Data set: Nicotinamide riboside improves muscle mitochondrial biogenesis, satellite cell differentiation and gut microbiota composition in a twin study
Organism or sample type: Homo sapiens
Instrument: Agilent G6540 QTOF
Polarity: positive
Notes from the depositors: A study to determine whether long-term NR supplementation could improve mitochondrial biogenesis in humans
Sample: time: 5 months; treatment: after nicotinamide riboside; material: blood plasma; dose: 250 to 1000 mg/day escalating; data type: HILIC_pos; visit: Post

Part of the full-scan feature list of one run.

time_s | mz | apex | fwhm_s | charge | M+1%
49 | 244.191 | 1.7e3 | 17 | - | -
49 | 336.322 | 1.5e3 | 8 | - | -
49 | 664.457 | 1.4e3 | 20 | - | -
49 | 364.249 | 1.0e3 | 4 | - | -
49 | 131.162 | 5.7e2 | 12 | - | -
50 | 212.144 | 1.5e3 | 34 | - | -
50 | 425.368 | 1.2e3 | 13 | - | -
50 | 199.130 | 8.4e2 | 4 | - | -
50 | 242.222 | 6.9e2 | 15 | - | -
50 | 739.515 | 6.2e2 | 6 | - | -
50 | 211.143 | 5.1e2 | 5 | - | -
50 | 111.092 | 5.0e2 | 4 | - | -
51 | 100.076 | 2.3e3 | 4 | - | -
51 | 132.102 | 1.7e3 | 15 | - | -
51 | 470.386 | 1.4e3 | 5 | - | -
51 | 319.129 | 1.4e3 | 7 | - | -
51 | 227.176 | 1.1e3 | 13 | - | -
51 | 128.071 | 1.0e3 | 3 | - | -
51 | 266.224 | 8.8e2 | 14 | - | -
51 | 175.095 | 7.5e2 | 6 | - | -
51 | 245.192 | 7.4e2 | 4 | - | -
51 | 716.347 | 7.3e2 | 5 | - | -
51 | 109.076 | 6.8e2 | 17 | - | -
51 | 924.013 | 6.0e2 | 17 | - | -
51 | 302.119 | 4.6e2 | 6 | - | -
51 | 117.102 | 4.5e2 | 7 | - | -
51 | 537.536 | 1.1e3 | 18 | 1 | 36
51 | 490.353 | 9.6e2 | 4 | - | -
51 | 824.554 | 9.1e2 | 2 | - | -
51 | 285.299 | 9.1e2 | 5 | - | -
51 | 469.394 | 8.1e2 | 10 | - | -
51 | 243.207 | 6.7e2 | 12 | - | -
51 | 182.154 | 6.3e2 | 5 | - | -
51 | 649.249 | 5.6e2 | 13 | - | -
51 | 410.347 | 5.0e2 | 5 | - | -
51 | 319.284 | 4.3e2 | 5 | - | -
51 | 141.103 | 4.3e2 | 2 | - | -
52 | 172.133 | 2.3e3 | 4 | - | -
52 | 194.085 | 1.9e3 | 3 | - | -
52 | 384.275 | 1.8e3 | 4 | - | -
52 | 399.358 | 1.1e3 | 4 | - | -
52 | 778.539 | 9.4e2 | 4 | - | -
52 | 466.355 | 9.1e2 | 4 | - | -
52 | 213.142 | 8.5e2 | 2 | - | -
52 | 150.127 | 7.9e2 | 10 | - | -
52 | 155.119 | 6.4e2 | 2 | - | -
52 | 491.353 | 5.2e2 | 3 | - | -
52 | 144.102 | 4.7e2 | 6 | - | -
52 | 150.058 | 4.6e2 | 2 | - | -
53 | 138.092 | 2.0e3 | 3 | - | -
53 | 1358.830 | 1.8e3 | 4 | 1 | 78
53 | 532.439 | 1.5e3 | 18 | 1 | 43
53 | 584.473 | 1.4e3 | 16 | - | -
53 | 1384.835 | 7.8e2 | 3 | - | -
53 | 172.169 | 6.9e2 | 3 | - | -
53 | 445.371 | 6.7e2 | 2 | - | -
53 | 599.248 | 5.4e2 | 6 | - | -
53 | 171.149 | 5.3e2 | 27 | - | -
53 | 422.350 | 4.9e2 | 6 | - | -
53 | 428.337 | 1.1e3 | 17 | - | -
53 | 458.348 | 8.3e2 | 3 | - | -
53 | 123.098 | 8.1e2 | 12 | - | -
53 | 340.351 | 6.5e2 | 15 | - | -
53 | 665.460 | 5.4e2 | 10 | - | -
53 | 193.140 | 4.3e2 | 6 | - | -
53 | 566.568 | 4.1e2 | 5 | - | -
53 | 680.513 | 4.1e2 | 4 | - | -
54 | 139.123 | 1.5e3 | 16 | - | -
54 | 190.118 | 1.4e3 | 2 | - | -
54 | 600.257 | 1.4e3 | 4 | - | -
54 | 285.186 | 1.2e3 | 3 | - | -
54 | 359.265 | 1.2e3 | 5 | - | -
54 | 162.128 | 9.8e2 | 23 | - | -
54 | 243.134 | 8.9e2 | 18 | - | -
54 | 102.091 | 8.8e2 | 2 | - | -
54 | 364.140 | 7.9e2 | 8 | - | -
54 | 137.114 | 6.6e2 | 9 | - | -
54 | 122.055 | 6.3e2 | 10 | - | -
54 | 462.321 | 6.1e2 | 10 | - | -
54 | 611.346 | 4.7e2 | 2 | - | -
54 | 96.044 | 2.3e3 | 2 | - | -
54 | 346.223 | 2.2e3 | 2 | - | -
54 | 435.235 | 1.6e3 | 4 | - | -
54 | 239.148 | 8.7e2 | 24 | - | -
54 | 105.036 | 8.2e2 | 4 | - | -
54 | 336.218 | 7.5e2 | 2 | - | -
54 | 623.244 | 5.4e2 | 5 | - | -
54 | 428.383 | 4.8e2 | 9 | - | -
54 | 142.097 | 4.7e2 | 6 | - | -
54 | 272.233 | 4.3e2 | 4 | - | -
55 | 134.081 | 2.0e3 | 2 | - | -
55 | 129.102 | 1.3e3 | 7 | - | -
55 | 311.314 | 1.2e3 | 37 | - | -
55 | 738.355 | 1.2e3 | 3 | - | -
55 | 831.637 | 8.8e2 | 4 | 1 | 72
55 | 849.629 | 8.5e2 | 5 | - | -
55 | 793.595 | 7.7e2 | 7 | - | -
55 | 361.139 | 6.8e2 | 7 | - | -
55 | 826.680 | 6.7e2 | 5 | - | -
55 | 710.207 | 5.4e2 | 16 | - | -
